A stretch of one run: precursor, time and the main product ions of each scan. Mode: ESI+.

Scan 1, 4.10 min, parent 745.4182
745.3397=0.02|745.4185=1.00

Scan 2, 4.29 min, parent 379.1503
343.1739=0.04|379.1501=1.00

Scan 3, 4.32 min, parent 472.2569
89.0604=0.03|144.0779=0.02|189.0477=0.02|290.2115=0.02|339.2216=0.02|452.2615=0.02|469.2500=0.06|469.7478=0.05|470.2495=0.03|470.7508=0.02|472.2562=1.00

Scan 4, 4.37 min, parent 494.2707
89.0608=0.02|300.1980=0.02|332.2194=0.04|350.2414=0.02|455.1971=0.02|464.2680=0.02|491.1605=0.51|491.2612=0.02|491.7661=0.04|492.1606=0.10|492.2274=0.02|492.2977=0.08|494.2685=1.00

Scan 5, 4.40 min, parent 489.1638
333.0685=0.02|417.2156=0.02|453.1853=0.08|454.1848=0.02|455.1865=0.02|489.1631=1.00

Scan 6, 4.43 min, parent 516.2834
513.2835=0.08|516.2817=1.00

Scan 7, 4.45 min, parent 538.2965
89.0594=0.03|133.0860=0.05|135.0819=0.04|136.0856=0.01|173.0978=0.02|177.0517=0.01|209.1214=0.08|535.2854=0.04|536.2906=0.01|538.2969=1.00

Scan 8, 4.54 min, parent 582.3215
175.0948=0.04|582.3214=1.00

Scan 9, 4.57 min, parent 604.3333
89.0602=0.03|133.0913=0.03|166.0874=0.04|601.3179=0.06|604.3373=1.00

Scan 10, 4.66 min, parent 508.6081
211.1476=0.13|332.2227=0.18|346.2419=1.00|347.2374=0.28|364.2402=0.18|366.2625=0.12|461.1612=0.14|478.2794=0.14

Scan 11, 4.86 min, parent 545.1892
327.1814=0.03|369.1637=0.04|473.2357=0.04|509.2101=0.13|510.2220=0.03|511.2086=0.02|545.1893=1.00

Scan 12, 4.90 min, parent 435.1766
123.0776=0.03|235.1315=0.03|274.2198=0.05|290.2077=0.04|308.2248=0.05|399.2011=0.15|418.2495=0.04|435.1750=1.00

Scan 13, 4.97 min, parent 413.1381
142.9388=1.00|144.9371=0.04|145.1035=0.05|157.1003=0.04|171.1183=0.04|197.1325=0.15|213.1646=0.07|214.1670=0.06|253.1947=0.20|254.2011=0.07

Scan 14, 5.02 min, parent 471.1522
123.1212=0.01|290.2154=0.02|291.2191=0.01|308.2248=0.01|327.1824=0.01|399.2025=0.01|435.1734=0.10|436.1799=0.03|436.2637=0.01|437.1781=0.04|471.1514=1.00

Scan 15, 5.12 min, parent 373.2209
165.0778=0.06|175.0292=0.05|247.9337=0.06|255.1940=0.06|373.2198=1.00

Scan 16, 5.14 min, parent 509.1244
471.1509=0.07|473.1477=0.08|507.1286=1.00|509.1270=0.88

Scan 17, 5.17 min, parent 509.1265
83.0848=0.05|113.9603=0.06|131.9753=0.07|136.9224=0.24|154.9330=0.35|158.9017=0.13|172.9424=0.15|176.9126=0.10|177.9487=0.17|195.9613=0.31|211.9337=0.07|213.9658=0.13|231.9783=0.08|345.1519=0.25|346.1536=0.06|363.1606=0.06|364.1702=0.08|409.1367=0.14|425.1153=0.06|427.1448=0.08|445.1587=0.47|446.1566=0.14|467.1463=0.21|471.1482=0.11|473.1494=0.14|506.2336=0.06|507.1274=0.93|509.1270=1.00

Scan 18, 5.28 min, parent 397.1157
330.2099=0.03|361.1378=0.07|362.2293=0.03|394.2509=0.03|397.1161=1.00

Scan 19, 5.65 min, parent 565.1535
527.1743=0.09|529.1805=0.05|563.1545=1.00|565.1524=0.83

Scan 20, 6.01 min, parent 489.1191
109.1017=0.02|453.1452=0.10|455.1398=0.06|486.3124=0.06|489.1191=1.00

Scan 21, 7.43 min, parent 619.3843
253.1972=0.04|269.9352=0.05|287.9476=0.05|289.9412=0.06|290.9305=0.05|311.9473=0.06|331.9539=0.14|351.9600=0.12|353.9564=0.06|393.9720=0.29|413.9743=0.13|415.9713=0.14|439.3198=0.10|440.3253=0.04|455.9867=0.18|457.9854=0.07|475.9936=0.22|477.9883=0.38|540.0060=1.00|541.0084=0.09|558.0159=0.31

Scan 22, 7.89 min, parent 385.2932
80.9478=0.05|183.0633=0.04|255.1186=0.04|297.2830=0.08|324.3273=0.11|325.3337=0.04|337.2101=0.04|355.2238=0.03|385.2920=1.00

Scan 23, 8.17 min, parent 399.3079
197.0769=0.03|311.2969=0.11|343.2212=0.16|399.3078=1.00

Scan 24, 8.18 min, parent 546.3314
135.0029=0.05|209.0815=0.05|319.1123=0.29|325.2109=0.05|343.2233=0.06|375.1733=1.00|376.1770=0.36|431.2362=0.37|432.2355=0.18|487.2915=0.07|509.2806=0.37

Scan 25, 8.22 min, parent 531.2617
123.0442=0.02|135.0777=0.01|135.1194=0.01|137.0575=0.01|153.0541=0.01|181.0813=0.01|209.0787=0.01|303.1826=0.01|319.1087=0.01|361.2321=0.04|362.2365=0.02|375.1745=0.02|529.2823=0.01|529.3517=0.01|531.2612=1.00

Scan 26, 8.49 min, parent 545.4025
371.1666=0.06|485.2397=0.04|545.4020=1.00

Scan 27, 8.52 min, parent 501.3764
109.1015=0.05|501.3746=1.00

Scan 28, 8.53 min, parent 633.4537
311.2924=0.04|343.2199=0.23|345.2388=0.09|633.4551=1.00

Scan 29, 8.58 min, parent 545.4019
545.4022=1.00

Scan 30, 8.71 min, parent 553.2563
298.3460=0.04|550.6285=1.00|551.6320=0.63|553.2556=0.73

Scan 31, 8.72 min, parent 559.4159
123.0450=0.05|256.8208=0.05|322.9107=0.04|361.2328=0.13|557.3657=0.04|559.4164=1.00

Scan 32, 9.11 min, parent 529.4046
121.0611=0.04|123.0427=0.05|137.0605=0.05|181.0849=0.07|195.0998=0.04|209.0786=0.07|237.1088=0.05|255.1271=0.05|529.4074=1.00

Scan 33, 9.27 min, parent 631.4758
329.1533=0.05|629.4485=0.05|631.4731=1.00

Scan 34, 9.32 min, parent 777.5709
196.8644=0.05|777.5699=1.00

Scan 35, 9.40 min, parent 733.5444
153.0580=0.06|730.4711=0.12|730.9778=0.08|731.4781=0.08|731.5357=0.07|733.5460=1.00

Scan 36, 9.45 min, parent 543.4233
123.0394=0.04|184.8895=0.09|193.0838=0.06|198.8634=0.04|293.1772=0.04|311.2951=0.05|540.5308=0.05|541.4207=0.04|541.5300=0.04|543.4226=1.00

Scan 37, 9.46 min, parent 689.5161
80.9492=0.06|123.0824=0.05|191.0277=0.04|300.8015=0.04|329.1555=0.04|387.2529=0.07|651.2144=0.05|686.4553=0.12|686.9491=0.11|689.5200=1.00

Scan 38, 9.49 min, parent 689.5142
123.0430=0.06|165.0928=0.04|193.0800=0.04|239.1291=0.04|255.1204=0.04|345.1461=0.04|357.1510=0.05|369.1447=0.07|369.1906=0.04|371.1636=0.06|409.1862=0.04|686.4459=0.05|687.5079=0.04|689.5191=1.00

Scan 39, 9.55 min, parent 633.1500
73.0484=0.02|123.0427=0.01|149.0612=0.01|207.0311=0.01|223.0631=0.07|224.0648=0.02|225.0592=0.03|226.0661=0.01|266.9984=0.01|281.0522=0.01|282.0543=0.02|285.0136=0.03|286.0109=0.02|286.9966=0.02|299.0638=0.03|300.0636=0.02|301.0637=0.01|343.0120=0.02|355.0711=0.05|356.0703=0.06|357.0693=0.06|358.0719=0.01|359.0279=0.02|360.0274=0.01|361.0295=0.03|367.1793=0.01|373.0894=0.01|633.1506=1.00

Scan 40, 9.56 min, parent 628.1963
73.0491=0.06|149.0468=0.05|167.0588=0.06|223.0644=0.55|224.0630=0.07|225.0434=0.17|266.9994=0.20|268.0009=0.09|281.0524=0.17|282.0519=0.05|285.0094=0.35|286.0084=0.07|287.0067=0.05|297.0828=0.09|299.0622=0.25|300.0590=0.09|341.0154=0.08|342.0174=0.05|355.0694=1.00|356.0716=0.28|357.0676=0.20|359.0306=0.14|360.0294=0.05|371.1002=0.15|372.1029=0.07|373.0826=0.04|429.0890=0.11

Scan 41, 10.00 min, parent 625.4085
477.9881=0.04|540.0052=0.11|558.0155=0.05|622.0283=1.00|623.0318=0.24

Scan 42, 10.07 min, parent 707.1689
73.0474=0.02|123.0433=0.03|184.8903=0.04|223.0661=0.02|224.0632=0.02|225.0610=0.03|266.9998=0.02|281.0510=0.02|282.0523=0.02|283.0470=0.02|285.0058=0.02|286.0083=0.02|287.0047=0.02|299.0642=0.04|300.0603=0.02|301.0667=0.03|342.0126=0.02|355.0691=0.06|356.0709=0.07|357.0663=0.08|358.0615=0.02|359.0345=0.03|360.0329=0.04|361.0288=0.04|372.0992=0.02|373.1023=0.02|431.0905=0.02|707.1696=1.00

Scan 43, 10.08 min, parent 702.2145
73.0483=0.06|123.0424=0.07|147.0665=0.11|149.0434=0.06|197.0746=0.06|223.0631=0.28|225.0443=0.18|266.9969=0.11|281.0496=0.11|283.0505=0.06|283.1185=0.06|285.0105=0.24|297.0827=0.13|299.0642=0.34|300.0623=0.16|341.0215=0.11|342.0160=0.06|355.0705=1.00|356.0720=0.32|357.0694=0.26|358.0663=0.07|359.0273=0.37|360.0277=0.09|371.1049=0.26|372.1007=0.10|429.0892=0.22|430.0974=0.07|431.0947=0.06

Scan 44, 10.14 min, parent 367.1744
80.9493=1.00|123.1166=0.52|137.0569=0.50|163.0740=0.42|193.0855=0.41|221.0785=0.44|284.2907=0.85|285.0112=0.42|307.1506=0.78

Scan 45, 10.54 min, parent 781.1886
149.0465=0.03|223.0642=0.06|224.0643=0.03|225.0599=0.03|268.0081=0.01|269.0042=0.02|281.0534=0.03|282.0462=0.01|285.0098=0.03|286.0100=0.02|299.0628=0.06|300.0637=0.03|301.0598=0.03|342.0240=0.02|344.0240=0.02|355.0691=0.13|356.0699=0.10|357.0678=0.13|358.0746=0.01|359.0303=0.03|360.0308=0.03|361.0242=0.04|362.0243=0.01|372.0988=0.04|373.1068=0.03|374.0974=0.01|431.0853=0.02|781.1898=1.00

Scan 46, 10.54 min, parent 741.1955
147.0654=0.19|149.0446=0.32|150.0482=0.07|167.0561=0.14|221.0832=0.13|225.0438=0.17|239.0966=0.23|281.0531=0.47|282.0537=0.08|285.0124=0.10|299.0614=1.00|300.0608=0.26|301.0610=0.13|326.9649=0.06|341.0189=0.26|342.0184=0.06|344.9828=0.07|355.0694=0.27|359.0275=0.40|360.0318=0.17|361.0302=0.10|415.0372=0.34|416.0380=0.10|417.0412=0.07|429.0879=0.15|430.0955=0.06|503.1082=0.08|625.3644=0.09

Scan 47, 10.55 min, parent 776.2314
73.0473=0.05|149.0459=0.07|167.0566=0.11|223.0642=0.32|225.0441=0.11|239.0967=0.05|266.9997=0.08|281.0513=0.16|285.0101=0.21|286.0123=0.07|297.0807=0.09|299.0621=0.30|300.0610=0.12|341.0205=0.15|342.0224=0.06|355.0708=1.00|356.0719=0.30|357.0691=0.23|358.0759=0.05|359.0284=0.31|360.0303=0.08|361.0305=0.05|371.1014=0.36|372.1021=0.12|373.0998=0.12|415.0359=0.07|429.0914=0.22|445.1183=0.07

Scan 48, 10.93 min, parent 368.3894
102.0921=0.08|109.0987=0.04|116.1095=0.06|119.0834=0.04|123.0809=0.05|151.0782=0.04|179.0662=0.04|179.1028=0.05|193.0841=0.04|209.0784=0.09|235.1289=0.04|237.1117=0.05|293.1349=0.04|368.3887=1.00

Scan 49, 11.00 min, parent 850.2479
223.0630=0.21|224.0641=0.07|225.0429=0.08|239.0937=0.07|266.9992=0.09|281.0525=0.14|282.0500=0.06|285.0102=0.16|297.0822=0.11|299.0629=0.32|300.0588=0.08|341.0194=0.17|342.0216=0.08|355.0706=1.00|356.0691=0.26|357.0690=0.25|358.0661=0.05|359.0315=0.28|360.0283=0.13|361.0237=0.05|371.1020=0.35|372.1025=0.13|373.0947=0.11|429.0882=0.22|430.0904=0.09|431.0892=0.08|445.1188=0.11|447.1188=0.06

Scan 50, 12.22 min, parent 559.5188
107.9655=0.02|123.0437=0.04|137.0571=0.04|179.0662=0.02|181.0847=0.04|183.0631=0.03|193.0839=0.03|197.0786=0.06|209.0774=0.02|223.0919=0.02|237.1107=0.03|239.1242=0.02|251.1297=0.03|253.1409=0.03|255.1276=0.03|283.1155=0.03|329.1646=0.02|331.1209=0.02|353.1505=0.02|557.2874=0.05|557.4077=0.02|557.4618=0.02|559.5179=1.00

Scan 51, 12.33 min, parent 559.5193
90.9768=0.02|121.0618=0.02|123.0409=0.09|177.0878=0.03|181.0860=0.03|195.0990=0.05|197.0795=0.05|209.0766=0.03|210.0912=0.02|235.1266=0.03|237.1121=0.03|239.1232=0.02|259.1295=0.03|267.1234=0.03|309.1305=0.02|311.1389=0.03|313.1635=0.02|323.1482=0.02|353.1909=0.02|409.2445=0.02|557.2914=0.05|557.3553=0.04|557.4453=0.02|559.5171=1.00

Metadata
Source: Homo sapiens
Instrument: maXis
Preparation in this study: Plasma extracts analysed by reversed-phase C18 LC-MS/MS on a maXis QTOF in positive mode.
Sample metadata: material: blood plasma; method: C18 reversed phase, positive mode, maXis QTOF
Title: ONR - Human-Plasma - QTOF
Accession: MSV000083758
